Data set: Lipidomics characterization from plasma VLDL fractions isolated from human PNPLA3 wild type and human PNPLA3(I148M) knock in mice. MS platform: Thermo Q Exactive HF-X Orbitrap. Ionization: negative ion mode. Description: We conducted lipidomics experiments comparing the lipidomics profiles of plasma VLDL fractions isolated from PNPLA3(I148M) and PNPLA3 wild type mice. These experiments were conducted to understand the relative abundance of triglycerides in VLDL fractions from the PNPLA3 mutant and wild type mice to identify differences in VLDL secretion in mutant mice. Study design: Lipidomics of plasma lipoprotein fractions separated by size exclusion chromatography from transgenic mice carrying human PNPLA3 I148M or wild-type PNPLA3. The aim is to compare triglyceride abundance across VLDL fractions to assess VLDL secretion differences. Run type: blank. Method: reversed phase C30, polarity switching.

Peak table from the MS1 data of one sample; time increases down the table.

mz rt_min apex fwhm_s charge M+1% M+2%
588.899 20.73 2.0e5 51 - - -
595.529 20.73 1.7e5 188 - - -
313.047 20.73 1.5e5 15 - - -
399.960 20.73 1.4e5 9 - - -
204.940 20.73 1.2e5 5 - - -
492.856 20.74 2.2e5 109 - - -
245.989 20.74 1.4e5 26 - - -
487.426 20.74 1.2e5 11 - - -
532.932 20.74 1.0e5 8 - - -
249.009 20.76 2.7e5 13 - - -
539.467 20.76 2.5e5 307 1 42 -
472.936 20.76 2.2e5 11 - - -
508.868 20.76 1.8e5 14 - - -
649.523 20.76 1.8e5 8 - - -
781.755 20.76 1.5e5 18 - - -
655.617 20.76 1.4e5 12 - - -
494.853 20.76 1.3e5 25 - - -
745.782 20.76 1.2e5 25 - - -
647.636 20.76 1.2e5 15 - - -
399.150 20.76 1.1e5 8 - - -
610.567 20.77 2.6e5 29 - - -
401.326 20.77 1.6e5 25 - - -
670.630 20.77 1.5e5 6 - - -
264.934 20.77 1.3e5 4 - - -
236.930 20.77 1.3e5 9 - - -
228.994 20.77 1.2e5 7 - - -
249.213 20.79 1.9e5 10 - - -
644.961 20.79 1.5e5 46 - - -
1070.946 20.79 1.4e5 14 - - -
860.889 20.79 1.4e5 4 - - -
457.167 20.79 1.3e5 4 - - -
665.624 20.80 2.0e5 11 - - -
642.599 20.80 2.0e5 41 - - -
362.876 20.80 1.5e5 10 - - -
609.542 20.80 1.5e5 16 - - -
472.911 20.80 1.3e5 7 - - -
346.872 20.80 1.2e5 7 - - -
683.651 20.80 1.1e5 9 - - -
480.961 20.80 9.7e4 5 - - -
224.849 20.82 2.5e5 73 - - -
